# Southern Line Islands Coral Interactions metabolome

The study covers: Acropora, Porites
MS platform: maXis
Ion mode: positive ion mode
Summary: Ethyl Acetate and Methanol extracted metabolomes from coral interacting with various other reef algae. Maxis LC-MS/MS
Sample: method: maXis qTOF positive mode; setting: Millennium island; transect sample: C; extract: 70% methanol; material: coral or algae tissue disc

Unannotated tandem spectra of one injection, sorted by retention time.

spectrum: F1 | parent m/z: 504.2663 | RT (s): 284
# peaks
158.9720 / 291; 179.0333 / 266;
198.1514 / 266; 222.1138 / 375;
241.1383 / 266; 266.1397 / 241;
311.9321 / 458; 326.3662 / 225;
330.8442 / 191; 365.3565 / 400;
365.8702 / 375; 383.3423 / 408;
386.8339 / 283; 390.7898 / 358;
397.0547 / 275; 408.9609 / 291;
416.8268 / 358; 428.8588 / 266;
433.7320 / 358; 461.2295 / 341;
465.3292 / 325; 472.2714 / 266;
477.1889 / 433; 479.8098 / 291;
486.2574 / 200; 501.2849 / 391;
502.4664 / 350; 504.2617 / 999

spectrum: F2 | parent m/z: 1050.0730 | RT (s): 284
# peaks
129.0521 / 999; 250.1686 / 95;
251.1107 / 189; 355.0971 / 189;
683.0994 / 101; 684.9213 / 128;
820.3251 / 290; 826.1955 / 250;
858.6647 / 203; 913.2299 / 324;
925.6376 / 196; 930.1300 / 358;
932.5535 / 196; 939.5316 / 142;
940.1845 / 203; 943.9474 / 250;
956.7769 / 142; 975.7325 / 175;
990.3907 / 331; 1033.1968 / 122

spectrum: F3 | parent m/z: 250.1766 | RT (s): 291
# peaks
97.9939 / 595; 112.0322 / 489;
118.9701 / 414; 132.0450 / 542;
132.9316 / 330; 134.9424 / 361;
136.0591 / 393; 147.0610 / 404;
150.9163 / 425; 156.9674 / 446;
163.1295 / 457; 173.1284 / 468;
177.9141 / 404; 180.9426 / 425;
182.9992 / 276; 193.1048 / 425;
198.1320 / 606; 198.9273 / 999;
208.0298 / 425; 212.9211 / 404;
216.9288 / 489; 216.9631 / 393;
217.9249 / 393; 232.8569 / 553;
234.9451 / 808; 238.8753 / 510;
245.7873 / 202; 246.1182 / 584

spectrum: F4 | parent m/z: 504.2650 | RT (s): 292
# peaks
107.9682 / 384; 133.0853 / 845;
167.8660 / 577; 188.9840 / 557;
229.0097 / 807; 251.1740 / 788;
273.1665 / 884; 282.9030 / 480;
283.1240 / 749; 286.0821 / 538;
288.9980 / 768; 293.1712 / 615;
295.0998 / 423; 310.0651 / 577;
318.3414 / 768; 322.1381 / 615;
340.1878 / 749; 348.9323 / 461;
360.0464 / 749; 360.8853 / 730;
387.9937 / 749; 390.3180 / 999;
414.8830 / 577; 421.1209 / 749;
446.8368 / 845; 460.8324 / 711;
474.7316 / 500; 486.2755 / 826

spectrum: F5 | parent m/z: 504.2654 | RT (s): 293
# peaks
177.1237 / 425; 178.0334 / 599;
190.9837 / 337; 207.1321 / 562;
215.0841 / 437; 235.1035 / 475;
261.8872 / 362; 267.1310 / 562;
273.1860 / 450; 274.1738 / 400;
275.1270 / 437; 293.1404 / 425;
305.0771 / 524; 318.9630 / 524;
319.1514 / 425; 322.9028 / 462;
366.9370 / 512; 400.8033 / 649;
410.9234 / 475; 419.3662 / 674;
425.8142 / 425; 446.8701 / 624;
448.3144 / 412; 455.2691 / 387;
460.2854 / 412; 484.7532 / 425;
486.2662 / 549; 504.2620 / 999

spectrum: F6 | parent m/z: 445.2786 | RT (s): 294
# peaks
125.0993 / 235; 135.0510 / 248;
135.1180 / 242; 155.0690 / 379;
197.1414 / 307; 203.0506 / 307;
227.1345 / 261; 229.0818 / 287;
270.0143 / 268; 280.1112 / 235;
280.9246 / 300; 293.2187 / 255;
297.0859 / 274; 312.8116 / 313;
313.3680 / 313; 314.3658 / 274;
337.2573 / 242; 343.1712 / 235;
353.0299 / 287; 374.8943 / 333;
382.3103 / 346; 388.1229 / 255;
397.1182 / 261; 400.8472 / 268;
404.8378 / 255; 405.2023 / 261;
413.3517 / 268; 445.2753 / 999

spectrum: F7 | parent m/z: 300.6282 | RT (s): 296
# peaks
106.9860 / 408; 130.0673 / 520;
146.1043 / 581; 152.9696 / 459;
170.9642 / 500; 171.1724 / 357;
180.9585 / 479; 181.0871 / 367;
182.0875 / 398; 194.0988 / 418;
194.9121 / 367; 196.0948 / 540;
197.1078 / 418; 205.0036 / 377;
205.0948 / 510; 222.9363 / 438;
224.8780 / 438; 224.8989 / 591;
225.0989 / 438; 226.1273 / 449;
235.1313 / 500; 242.9063 / 540;
244.1286 / 999; 251.7609 / 510;
253.1344 / 907; 255.1805 / 377;
269.9227 / 387; 272.2067 / 428

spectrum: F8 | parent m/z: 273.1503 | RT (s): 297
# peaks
105.0694 / 666; 146.1068 / 541;
159.1152 / 489; 160.1285 / 531;
178.0840 / 489; 180.0041 / 614;
188.2432 / 531; 190.0827 / 531;
197.0856 / 531; 205.0949 / 552;
207.1236 / 510; 214.1745 / 635;
219.0575 / 552; 220.1163 / 635;
223.1534 / 489; 233.9210 / 520;
234.9427 / 624; 244.1332 / 999;
253.1327 / 510; 258.8269 / 624

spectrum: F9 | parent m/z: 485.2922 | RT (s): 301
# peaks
123.0376 / 317; 133.1036 / 233;
177.0469 / 293; 193.0438 / 275;
196.0976 / 275; 295.1200 / 251;
316.1928 / 275; 337.2520 / 389;
377.0786 / 263; 398.0031 / 251;
401.8120 / 383; 403.0617 / 317;
412.2798 / 999; 413.0280 / 341;
413.2725 / 347; 415.3165 / 269;
422.9973 / 245; 427.2816 / 251;
428.8545 / 515; 430.2447 / 239;
430.2913 / 843; 446.8616 / 371;
447.4424 / 257; 448.2930 / 389;
449.3154 / 239; 456.3143 / 251;
470.2727 / 263; 485.2931 / 245

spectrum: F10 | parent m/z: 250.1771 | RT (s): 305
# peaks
94.0680 / 376; 105.0709 / 384;
107.0828 / 316; 119.0895 / 316;
121.1049 / 435; 131.0794 / 324;
132.0907 / 316; 136.0753 / 359;
149.0225 / 350; 149.9033 / 367;
157.0981 / 435; 164.9213 / 512;
167.1242 / 333; 169.1009 / 376;
170.0546 / 341; 174.0908 / 478;
177.9167 / 410; 178.0999 / 324;
178.9056 / 359; 179.0414 / 350;
181.8728 / 350; 185.9293 / 341;
194.9039 / 316; 208.1245 / 341;
209.1415 / 384; 216.9378 / 999;
233.0847 / 367; 234.9572 / 376

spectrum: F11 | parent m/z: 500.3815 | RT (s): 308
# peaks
99.0764 / 327; 110.0690 / 579;
115.0754 / 430; 117.0911 / 999;
117.1105 / 401; 263.1158 / 336;
273.1499 / 364; 277.1279 / 373;
280.9246 / 401; 285.0796 / 373;
294.9868 / 355; 297.1065 / 373;
313.1496 / 327; 323.2820 / 355;
329.8964 / 523; 348.1258 / 336;
353.2693 / 486; 354.1265 / 486;
367.2764 / 392; 377.1289 / 430;
410.2701 / 336; 411.3189 / 327;
423.1161 / 364; 426.8334 / 327;
437.1792 / 336; 468.2317 / 364;
486.2548 / 831; 490.1581 / 392

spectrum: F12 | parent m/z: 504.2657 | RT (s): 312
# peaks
136.0891 / 155; 152.0479 / 139;
175.1532 / 143; 182.0821 / 159;
240.1010 / 155; 240.9714 / 132;
250.1718 / 135; 277.1114 / 197;
314.8566 / 128; 325.6625 / 217;
328.9536 / 155; 337.1476 / 174;
338.0399 / 147; 345.8717 / 194;
360.8775 / 143; 361.7552 / 166;
380.9806 / 147; 389.0095 / 139;
390.2431 / 166; 391.2700 / 139;
416.3190 / 143; 423.3004 / 159;
435.0843 / 186; 442.2708 / 151;
486.2512 / 290; 488.2784 / 139;
498.2771 / 166; 504.2624 / 999
